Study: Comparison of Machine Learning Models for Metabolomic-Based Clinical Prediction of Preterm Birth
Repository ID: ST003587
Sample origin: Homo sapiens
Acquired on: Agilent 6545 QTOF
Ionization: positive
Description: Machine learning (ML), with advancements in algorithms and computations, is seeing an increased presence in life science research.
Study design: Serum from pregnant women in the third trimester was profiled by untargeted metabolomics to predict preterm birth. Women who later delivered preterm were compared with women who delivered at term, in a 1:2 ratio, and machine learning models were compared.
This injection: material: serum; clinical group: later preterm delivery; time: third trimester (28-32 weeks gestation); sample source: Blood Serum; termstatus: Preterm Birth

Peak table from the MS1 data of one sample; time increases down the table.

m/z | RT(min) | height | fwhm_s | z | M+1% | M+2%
230.066 | 1.23 | 4.2e2 | 4 | - | - | -
149.011 | 1.23 | 4.0e2 | 3 | - | - | -
124.087 | 1.23 | 4.0e2 | 3 | - | - | -
164.107 | 1.23 | 4.0e2 | 2 | - | - | -
222.131 | 1.23 | 4.0e2 | 2 | - | - | -
343.170 | 1.23 | 3.9e2 | 2 | - | - | -
324.164 | 1.23 | 3.8e2 | 1 | - | - | -
201.123 | 1.23 | 3.8e2 | 1 | - | - | -
306.048 | 1.23 | 3.5e2 | 2 | - | - | -
275.073 | 1.23 | 3.5e2 | 3 | - | - | -
400.216 | 1.23 | 3.5e2 | 1 | - | - | -
268.960 | 1.23 | 3.4e2 | 3 | - | - | -
218.138 | 1.23 | 3.4e2 | 2 | - | - | -
352.127 | 1.23 | 3.3e2 | 3 | - | - | -
115.075 | 1.23 | 3.1e2 | 3 | - | - | -
235.048 | 1.23 | 2.9e2 | 1 | - | - | -
167.079 | 1.23 | 2.4e2 | 3 | - | - | -
215.139 | 1.23 | 1.1e3 | 3 | - | - | -
215.089 | 1.23 | 1.1e3 | 6 | - | - | -
159.063 | 1.23 | 1.1e3 | 4 | - | - | -
123.092 | 1.23 | 1.1e3 | 3 | - | - | -
124.076 | 1.23 | 1.1e3 | 4 | - | - | -
305.119 | 1.23 | 9.9e2 | 5 | - | - | -
209.089 | 1.23 | 9.5e2 | 5 | - | - | -
143.032 | 1.23 | 8.8e2 | 9 | - | - | -
216.053 | 1.23 | 7.9e2 | 5 | - | - | -
240.084 | 1.23 | 7.8e2 | 5 | - | - | -
259.078 | 1.23 | 7.2e2 | 7 | - | - | -
188.092 | 1.23 | 6.9e2 | 3 | - | - | -
186.149 | 1.23 | 6.9e2 | 4 | - | - | -
327.190 | 1.23 | 6.6e2 | 4 | - | - | -
314.120 | 1.23 | 6.5e2 | 5 | - | - | -
240.121 | 1.23 | 6.0e2 | 2 | - | - | -
226.045 | 1.23 | 5.8e2 | 4 | - | - | -
114.055 | 1.23 | 5.8e2 | 4 | - | - | -
156.102 | 1.23 | 5.4e2 | 3 | - | - | -
200.127 | 1.23 | 4.7e2 | 7 | - | - | -
319.098 | 1.23 | 4.1e2 | 2 | - | - | -
267.169 | 1.23 | 4.1e2 | 3 | - | - | -
250.104 | 1.23 | 4.1e2 | 2 | - | - | -
295.065 | 1.23 | 3.7e2 | 3 | - | - | -
118.065 | 1.23 | 3.7e2 | 2 | - | - | -
143.117 | 1.23 | 3.6e2 | 2 | - | - | -
333.114 | 1.23 | 3.5e2 | 3 | - | - | -
282.095 | 1.23 | 3.3e2 | 2 | - | - | -
233.099 | 1.24 | 1.0e3 | 5 | - | - | -
365.140 | 1.24 | 6.8e2 | 5 | - | - | -
303.104 | 1.24 | 4.3e2 | 5 | - | - | -
252.090 | 1.24 | 3.7e2 | 3 | - | - | -
117.054 | 1.24 | 2.9e2 | 3 | - | - | -
303.144 | 1.24 | 2.7e2 | 1 | - | - | -
201.073 | 1.25 | 1.1e3 | 7 | - | - | -
154.085 | 1.25 | 1.1e3 | 5 | - | - | -
170.012 | 1.25 | 1.0e3 | 7 | - | - | -
273.093 | 1.25 | 9.6e2 | 6 | - | - | -
174.014 | 1.25 | 6.4e2 | 7 | - | - | -
214.002 | 1.25 | 4.9e2 | 6 | - | - | -
172.059 | 1.25 | 3.3e2 | 4 | - | - | -
185.984 | 1.25 | 3.3e2 | 7 | - | - | -
176.065 | 1.25 | 1.1e3 | 6 | - | - | -
203.089 | 1.25 | 5.6e2 | 7 | - | - | -
237.003 | 1.25 | 3.0e2 | 4 | - | - | -
157.047 | 1.26 | 1.2e3 | 8 | - | - | -
284.108 | 1.26 | 6.5e2 | 5 | - | - | -
178.122 | 1.26 | 3.7e2 | 4 | - | - | -
241.069 | 1.26 | 3.5e2 | 3 | - | - | -
199.058 | 1.26 | 1.1e3 | 8 | - | - | -
195.074 | 1.26 | 6.3e2 | 6 | - | - | -
210.074 | 1.26 | 3.9e2 | 5 | - | - | -
122.096 | 1.27 | 3.8e2 | 6 | - | - | -
201.030 | 1.28 | 3.7e2 | 3 | - | - | -
161.029 | 1.28 | 3.4e2 | 9 | - | - | -
176.029 | 1.28 | 8.3e2 | 8 | - | - | -
188.000 | 1.30 | 6.3e2 | 19 | - | - | -
163.048 | 1.31 | 1.1e3 | 4 | - | - | -
259.025 | 1.31 | 2.8e2 | 3 | - | - | -
249.027 | 1.32 | 5.3e2 | 4 | - | - | -
162.998 | 1.32 | 3.3e2 | 3 | - | - | -
67.996 | 1.33 | 2.7e2 | 5 | - | - | -
115.961 | 1.33 | 3.2e2 | 12 | - | - | -
90.091 | 1.35 | 3.9e2 | 13 | - | - | -
103.023 | 1.36 | 5.5e2 | 19 | - | - | -
235.048 | 1.36 | 4.5e2 | 6 | - | - | -
98.984 | 1.36 | 4.1e2 | 15 | - | - | -
189.006 | 1.37 | 4.1e2 | 5 | - | - | -
191.023 | 1.37 | 2.8e2 | 2 | - | - | -
66.004 | 1.38 | 1.4e3 | 30 | - | - | -
149.019 | 1.38 | 1.2e3 | 5 | - | - | -
286.043 | 1.38 | 5.5e2 | 20 | - | - | -
91.007 | 1.39 | 3.8e2 | 12 | - | - | -
111.968 | 1.39 | 3.1e2 | 12 | - | - | -
94.504 | 1.41 | 8.3e2 | 21 | - | - | -
83.020 | 1.42 | 2.8e2 | 3 | - | - | -
193.974 | 1.42 | 5.9e2 | 11 | - | - | -
86.060 | 1.42 | 5.1e2 | 5 | - | - | -
85.498 | 1.42 | 4.0e2 | 16 | - | - | -
244.994 | 1.43 | 1.1e3 | 12 | - | - | -
139.979 | 1.44 | 2.9e2 | 6 | - | - | -
191.972 | 1.45 | 5.8e2 | 27 | - | - | -
175.060 | 1.45 | 4.6e2 | 13 | - | - | -
100.076 | 1.45 | 2.4e2 | 2 | - | - | -
235.000 | 1.46 | 4.9e2 | 11 | - | - | -
261.983 | 1.47 | 3.2e2 | 3 | - | - | -
109.076 | 1.47 | 4.7e2 | 7 | - | - | -
337.040 | 1.48 | 3.0e2 | 4 | - | - | -
128.071 | 1.49 | 7.5e2 | 6 | - | - | -
140.951 | 1.49 | 4.0e2 | 50 | - | - | -
215.015 | 1.49 | 2.6e2 | 3 | - | - | -
184.986 | 1.50 | 2.8e2 | 3 | - | - | -
198.989 | 1.51 | 4.1e2 | 24 | - | - | -
67.996 | 1.51 | 3.7e2 | 7 | - | - | -
269.053 | 1.52 | 9.6e2 | 21 | - | - | -
139.963 | 1.52 | 4.7e2 | 49 | - | - | -
112.956 | 1.52 | 4.3e2 | 20 | - | - | -
87.924 | 1.52 | 4.0e2 | 27 | - | - | -
186.956 | 1.53 | 8.8e2 | 87 | - | - | -
161.029 | 1.53 | 3.0e2 | 3 | - | - | -
97.969 | 1.53 | 1.2e3 | 48 | - | - | -
88.932 | 1.53 | 1.2e3 | 27 | - | - | -
160.957 | 1.54 | 4.5e2 | 132 | - | - | -
163.018 | 1.54 | 3.9e2 | 9 | - | - | -
142.961 | 1.54 | 4.0e2 | 26 | - | - | -
261.984 | 1.54 | 2.7e2 | 4 | - | - | -
69.495 | 1.55 | 3.8e2 | 24 | - | - | -
178.010 | 1.55 | 4.4e2 | 22 | - | - | -
105.935 | 1.56 | 2.3e2 | 3 | - | - | -
89.940 | 1.57 | 3.3e2 | 5 | - | - | -
181.025 | 1.58 | 3.6e2 | 4 | - | - | -
146.118 | 1.58 | 3.3e2 | 3 | - | - | -
185.078 | 1.58 | 5.2e2 | 10 | - | - | -
67.996 | 1.58 | 4.2e2 | 4 | - | - | -
149.019 | 1.60 | 9.2e2 | 4 | - | - | -
151.096 | 1.60 | 5.5e2 | 10 | - | - | -
103.023 | 1.60 | 3.3e2 | 2 | - | - | -
168.063 | 1.61 | 7.5e2 | 7 | - | - | -
115.961 | 1.62 | 3.5e2 | 7 | - | - | -
171.063 | 1.62 | 8.7e2 | 7 | - | - | -
189.007 | 1.62 | 4.1e2 | 2 | - | - | -
235.048 | 1.63 | 1.3e3 | 7 | - | - | -
88.076 | 1.64 | 3.7e2 | 2 | - | - | -
98.984 | 1.64 | 3.2e2 | 3 | - | - | -
214.917 | 1.65 | 2.8e2 | 5 | - | - | -
262.128 | 1.66 | 3.2e2 | 6 | - | - | -
95.026 | 1.66 | 6.1e2 | 8 | - | - | -
144.983 | 1.66 | 3.9e2 | 11 | - | - | -
104.107 | 1.66 | 3.3e2 | 7 | - | - | -
90.091 | 1.69 | 3.2e2 | 7 | - | - | -
133.052 | 1.70 | 4.5e2 | 6 | - | - | -
87.028 | 1.70 | 3.6e2 | 2 | - | - | -
219.053 | 1.70 | 5.9e2 | 5 | - | - | -
173.030 | 1.70 | 2.7e2 | 3 | - | - | -
90.008 | 1.71 | 7.3e2 | 84 | - | - | -
107.541 | 1.71 | 5.3e2 | 5 | - | - | -
150.052 | 1.71 | 3.8e2 | 14 | - | - | -
201.073 | 1.71 | 3.4e2 | 6 | - | - | -
81.937 | 1.71 | 2.8e2 | 4 | - | - | -
153.065 | 1.71 | 2.6e2 | 3 | - | - | -
189.073 | 1.73 | 4.2e2 | 8 | - | - | -
197.078 | 1.73 | 2.7e2 | 3 | - | - | -
190.108 | 1.73 | 2.5e2 | 2 | - | - | -
122.964 | 1.74 | 1.2e3 | 126 | - | - | -
155.068 | 1.74 | 1.0e3 | 6 | - | - | -
278.975 | 1.74 | 3.1e2 | 6 | - | - | -
190.046 | 1.74 | 5.5e2 | 4 | - | - | -
184.028 | 1.75 | 7.4e2 | 5 | - | - | -
104.026 | 1.75 | 4.2e2 | 4 | - | - | -
225.054 | 1.75 | 3.1e2 | 2 | - | - | -
223.104 | 1.75 | 4.9e2 | 12 | - | - | -
247.048 | 1.75 | 3.6e2 | 2 | - | - | -
255.083 | 1.76 | 1.1e3 | 3 | - | - | -
210.988 | 1.76 | 7.5e2 | 4 | - | - | -
181.989 | 1.76 | 5.5e2 | 6 | - | - | -
169.058 | 1.76 | 5.2e2 | 4 | - | - | -
275.046 | 1.76 | 4.7e2 | 2 | - | - | -
143.001 | 1.76 | 4.4e2 | 4 | - | - | -
293.053 | 1.76 | 3.5e2 | 2 | - | - | -
320.025 | 1.76 | 3.2e2 | 2 | - | - | -
269.030 | 1.76 | 5.3e2 | 3 | - | - | -
69.033 | 1.76 | 5.0e2 | 5 | - | - | -
239.077 | 1.76 | 2.3e2 | 2 | - | - | -
166.018 | 1.77 | 8.6e2 | 5 | - | - | -
97.991 | 1.77 | 8.6e2 | 5 | - | - | -
210.074 | 1.77 | 5.3e2 | 4 | - | - | -
109.023 | 1.77 | 4.1e2 | 3 | - | - | -
69.515 | 1.77 | 3.8e2 | 3 | - | - | -
205.997 | 1.77 | 3.6e2 | 4 | - | - | -
67.996 | 1.77 | 3.1e2 | 8 | - | - | -
259.078 | 1.78 | 1.3e3 | 5 | - | - | -
56.964 | 1.78 | 4.1e2 | 6 | - | - | -
188.000 | 1.78 | 2.7e2 | 3 | - | - | -
289.125 | 1.78 | 3.3e2 | 4 | - | - | -
231.084 | 1.79 | 1.3e3 | 7 | - | - | -
142.960 | 1.79 | 3.5e2 | 8 | - | - | -
173.030 | 1.79 | 2.5e2 | 4 | - | - | -
235.034 | 1.80 | 1.3e3 | 5 | - | - | -
115.961 | 1.81 | 3.4e2 | 15 | - | - | -
152.068 | 1.81 | 5.1e2 | 8 | - | - | -
253.117 | 1.84 | 9.8e2 | 9 | - | - | -
194.118 | 1.84 | 3.1e2 | 4 | - | - | -
214.917 | 1.85 | 3.5e2 | 4 | - | - | -
